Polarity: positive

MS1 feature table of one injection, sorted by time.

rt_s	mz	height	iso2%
919	574.520	5.1e1	-
919	567.556	3.3e1	-
919	589.544	3.2e1	-
919	136.023	1.2e1	-
920	662.651	4.2e1	-
920	658.617	3.6e1	-
920	110.016	2.9e1	-
920	511.499	2.8e1	-
920	642.604	2.4e1	-
920	185.986	1.3e1	-
920	600.544	3.6e1	-
920	690.664	2.8e1	-
920	514.522	2.5e1	-
921	471.323	4.5e1	-
921	674.656	3.5e1	-
921	577.538	3.4e1	-
921	605.575	3.1e1	-
921	154.965	1.6e1	-
921	188.973	1.3e1	-
921	634.609	6.2e1	-
921	427.302	5.7e1	-
921	142.987	4.4e1	-
921	660.630	4.0e1	-
921	143.065	3.0e1	-
921	478.435	2.3e1	-
921	125.967	1.5e1	-
922	608.605	6.4e1	-
922	427.294	5.3e1	-
922	572.504	3.4e1	-
922	635.625	3.3e1	-
922	183.966	1.5e1	-
922	646.623	5.0e1	-
922	558.507	3.5e1	-
922	456.453	1.7e1	-
922	286.906	1.4e1	-
923	145.954	5.8e1	-
923	618.582	5.7e1	-
923	138.977	4.9e1	-
923	558.487	3.6e1	-
923	245.878	2.8e1	-
923	626.557	1.9e1	-
923	452.417	1.8e1	-
923	593.573	3.6e1	-
923	480.445	3.0e1	-
923	637.648	2.8e1	-
923	428.292	1.4e1	-
924	223.985	5.4e1	-
924	537.516	5.2e1	-
924	243.885	5.2e1	-
924	567.565	4.3e1	-
924	658.607	3.6e1	-
924	165.987	3.4e1	-
924	518.456	3.2e1	-
924	598.518	2.3e1	-
924	325.266	2.1e1	-
924	469.455	1.1e1	-
924	574.535	5.8e1	-
924	494.470	4.9e1	-
924	549.515	4.7e1	-
924	615.571	2.5e1	-
924	619.435	1.1e1	-
925	496.480	6.1e1	-
925	662.643	4.1e1	-
925	555.559	4.1e1	-
925	523.499	4.0e1	-
925	577.548	3.5e1	-
925	649.644	2.9e1	-
925	490.433	1.6e1	-
925	616.567	4.7e1	-
925	484.481	3.7e1	-
925	547.507	3.0e1	-
925	569.577	2.9e1	-
925	514.527	2.9e1	-
926	632.603	5.7e1	-
926	482.457	4.3e1	-
926	639.647	2.3e1	-
926	712.657	2.0e1	-
926	545.481	1.7e1	-
926	646.615	5.1e1	-
926	644.601	4.9e1	-
926	638.630	4.9e1	-
926	516.463	1.6e1	-
926	136.014	1.2e1	-
927	610.619	6.2e1	-
927	662.654	5.6e1	-
927	143.066	2.7e1	-
927	325.274	2.0e1	-
927	710.659	1.8e1	-
927	485.480	1.4e1	-
927	634.621	6.0e1	-
927	546.494	5.8e1	-
927	636.623	5.7e1	-
927	630.598	5.3e1	-
927	504.444	2.9e1	-
927	637.642	2.6e1	-
928	165.991	3.9e1	-
928	499.504	1.7e1	-
928	532.480	4.8e1	-
928	539.525	4.7e1	-
928	165.986	3.4e1	-
928	103.956	2.7e1	-
929	702.683	2.4e1	-
929	677.678	2.2e1	-
930	636.641	6.5e1	-
930	494.460	5.4e1	-
930	614.555	4.7e1	-
930	635.628	3.7e1	-
930	484.488	3.5e1	-
930	113.515	1.8e1	-
930	646.625	5.3e1	-
930	572.512	4.5e1	-
930	535.492	4.2e1	-
930	480.455	4.2e1	-
930	656.607	3.1e1	-
930	678.683	3.1e1	-
930	100.954	2.4e1	-
930	158.962	2.4e1	-
930	704.705	2.4e1	-
930	742.700	1.5e1	-
931	383.271	4.1e1	-
931	635.614	4.1e1	-
931	640.566	2.8e1	-
931	700.659	2.1e1	-
931	508.472	6.0e1	-
931	551.530	4.3e1	-
931	642.573	3.4e1	-
931	649.649	3.4e1	-
932	512.514	5.3e1	-
932	600.535	4.4e1	-
932	142.991	3.7e1	-
932	688.659	3.5e1	-
932	509.489	3.3e1	-
932	497.496	1.8e1	-
932	183.961	1.7e1	-
932	186.143	1.5e1	-
932	650.650	5.6e1	-
932	664.665	4.7e1	-
932	674.641	4.4e1	-
932	623.626	4.2e1	-
932	484.477	3.8e1	-
932	555.559	3.1e1	-
932	514.511	2.6e1	-
932	516.449	2.0e1	-
932	619.432	1.7e1	-
933	591.552	3.8e1	-
933	694.712	1.6e1	-
933	667.688	1.6e1	-
933	597.496	1.4e1	-
933	618.595	5.8e1	-
933	660.635	4.8e1	-
933	628.585	3.8e1	-
933	383.279	2.3e1	-
933	698.649	2.3e1	-
933	313.239	1.5e1	-
933	156.989	1.4e1	-
934	602.561	6.2e1	-
934	621.608	4.2e1	-
934	523.502	3.9e1	-
934	525.519	3.5e1	-
934	631.584	3.0e1	-
934	492.434	2.7e1	-
934	507.470	2.1e1	-
934	515.535	1.4e1	-
934	633.605	3.0e1	-
934	716.689	2.8e1	-
934	499.492	1.8e1	-
934	469.463	1.2e1	-
935	534.492	6.3e1	-
935	658.617	5.0e1	-
935	583.579	3.7e1	-
935	647.616	3.5e1	-
935	651.649	3.2e1	-
935	690.686	3.1e1	-
935	101.507	3.0e1	-
935	513.521	2.6e1	-
935	245.872	2.0e1	-
935	581.567	4.9e1	-
935	605.574	3.7e1	-
935	702.671	3.4e1	-
935	478.431	2.1e1	-
935	464.420	1.4e1	-
936	527.531	2.7e1	-
936	117.957	2.1e1	-
936	497.474	2.1e1	-
936	485.492	1.7e1	-
936	113.965	1.3e1	-
936	182.965	6.2e1	-
936	600.548	5.0e1	-
936	506.469	4.8e1	-
936	541.540	4.3e1	-
936	223.984	4.3e1	-
936	533.478	2.4e1	-
936	493.459	1.4e1	-
937	494.457	5.2e1	-
937	637.632	4.5e1	-
937	595.599	4.2e1	-
937	672.622	3.6e1	-
937	470.465	3.4e1	-
937	138.977	3.1e1	-
937	644.614	5.6e1	-
